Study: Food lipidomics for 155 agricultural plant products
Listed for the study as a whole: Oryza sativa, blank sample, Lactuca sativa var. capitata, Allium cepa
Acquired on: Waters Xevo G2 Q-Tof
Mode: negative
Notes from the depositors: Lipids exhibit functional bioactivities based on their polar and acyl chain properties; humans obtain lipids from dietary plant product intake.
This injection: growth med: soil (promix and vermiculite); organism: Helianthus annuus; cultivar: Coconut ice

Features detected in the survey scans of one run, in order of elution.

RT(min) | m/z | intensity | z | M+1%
2.68 | 194.907 | 3.7e2 | - | -
2.68 | 999.582 | 2.2e2 | - | -
2.69 | 842.483 | 3.4e2 | - | -
2.69 | 137.037 | 2.8e2 | - | -
2.69 | 670.450 | 2.0e2 | - | -
2.69 | 257.816 | 5.3e2 | - | -
2.69 | 952.578 | 3.8e2 | - | -
2.69 | 646.437 | 2.7e2 | - | -
2.69 | 635.394 | 2.2e2 | - | -
2.69 | 645.422 | 4.4e2 | - | -
2.69 | 106.042 | 2.7e2 | - | -
2.69 | 690.457 | 2.4e2 | - | -
2.69 | 122.038 | 1.7e2 | - | -
2.70 | 671.460 | 6.9e2 | - | -
2.70 | 987.552 | 4.7e2 | - | -
2.70 | 1005.525 | 4.4e2 | - | -
2.70 | 137.010 | 2.1e2 | - | -
2.70 | 221.842 | 5.4e2 | - | -
2.71 | 1003.538 | 5.7e2 | - | -
2.71 | 998.572 | 4.9e2 | - | -
2.71 | 672.473 | 4.5e2 | - | -
2.71 | 995.562 | 4.2e2 | - | -
2.71 | 219.849 | 4.0e2 | - | -
2.71 | 839.483 | 3.5e2 | - | -
2.71 | 1065.553 | 3.3e2 | - | -
2.71 | 144.882 | 2.0e2 | - | -
2.72 | 741.410 | 2.0e2 | - | -
2.72 | 299.262 | 6.1e2 | - | -
2.72 | 604.204 | 3.2e2 | - | -
2.73 | 180.838 | 6.5e2 | - | -
2.73 | 949.555 | 3.7e2 | 1 | 40
2.73 | 540.318 | 1.7e2 | - | -
2.74 | 669.452 | 5.4e2 | - | -
2.74 | 696.477 | 2.7e2 | - | -
2.74 | 1030.569 | 2.3e2 | - | -
2.75 | 848.499 | 3.7e2 | - | -
2.75 | 849.510 | 4.7e2 | 1 | 38
2.75 | 200.861 | 2.1e2 | - | -
2.75 | 557.108 | 2.1e2 | - | -
2.76 | 120.052 | 2.4e2 | - | -
2.76 | 968.552 | 1.6e2 | - | -
2.76 | 109.040 | 5.9e2 | - | -
2.76 | 102.935 | 1.8e2 | - | -
2.76 | 134.037 | 1.7e2 | - | -
2.77 | 109.043 | 4.2e2 | - | -
2.77 | 142.879 | 2.2e2 | - | -
2.77 | 774.471 | 2.1e2 | - | -
2.77 | 693.452 | 4.5e2 | - | -
2.77 | 773.464 | 2.4e2 | - | -
2.77 | 101.934 | 2.2e2 | - | -
2.77 | 493.347 | 1.5e2 | - | -
2.78 | 219.846 | 5.8e2 | - | -
2.78 | 313.277 | 5.7e2 | - | -
2.78 | 182.840 | 2.0e2 | - | -
2.78 | 673.467 | 1.6e2 | - | -
2.78 | 831.489 | 6.3e2 | - | -
2.78 | 697.485 | 2.6e2 | - | -
2.78 | 847.492 | 3.9e2 | - | -
2.78 | 798.504 | 2.0e2 | - | -
2.79 | 829.472 | 2.3e2 | - | -
2.79 | 197.807 | 5.9e2 | - | -
2.79 | 757.462 | 5.2e2 | - | -
2.79 | 137.037 | 2.8e2 | - | -
2.80 | 672.468 | 4.6e2 | - | -
2.80 | 199.804 | 2.5e2 | - | -
2.81 | 137.008 | 3.2e2 | - | -
2.82 | 123.059 | 3.2e2 | - | -
2.82 | 691.429 | 2.1e2 | - | -
2.82 | 697.476 | 4.9e2 | - | -
2.82 | 855.495 | 3.3e2 | - | -
2.82 | 159.977 | 2.3e2 | - | -
2.83 | 379.285 | 6.1e2 | - | -
2.83 | 669.455 | 4.5e2 | - | -
2.83 | 255.822 | 1.7e2 | - | -
2.83 | 829.475 | 1.8e2 | - | -
2.83 | 109.037 | 5.3e2 | - | -
2.83 | 142.881 | 2.7e2 | - | -
2.84 | 693.459 | 5.6e2 | - | -
2.84 | 123.053 | 3.3e2 | - | -
2.84 | 1141.667 | 1.9e2 | - | -
2.84 | 695.472 | 6.3e2 | - | -
2.84 | 523.359 | 4.6e2 | - | -
2.84 | 322.716 | 2.2e2 | - | -
2.84 | 148.051 | 1.9e2 | - | -
2.84 | 160.841 | 1.8e2 | - | -
2.85 | 380.296 | 2.0e2 | - | -
2.85 | 136.052 | 1.6e2 | - | -
2.85 | 944.581 | 3.1e2 | - | -
2.86 | 856.526 | 5.7e2 | - | -
2.86 | 670.449 | 2.0e2 | - | -
2.86 | 257.823 | 1.8e2 | - | -
2.86 | 109.041 | 6.7e2 | - | -
2.86 | 153.868 | 2.1e2 | - | -
2.87 | 775.484 | 2.0e2 | - | -
2.87 | 199.803 | 2.0e2 | - | -
2.87 | 221.839 | 5.5e2 | - | -
2.87 | 998.574 | 2.3e2 | - | -
2.88 | 219.847 | 5.9e2 | - | -
2.88 | 355.158 | 3.9e2 | - | -
2.88 | 997.591 | 3.4e2 | - | -
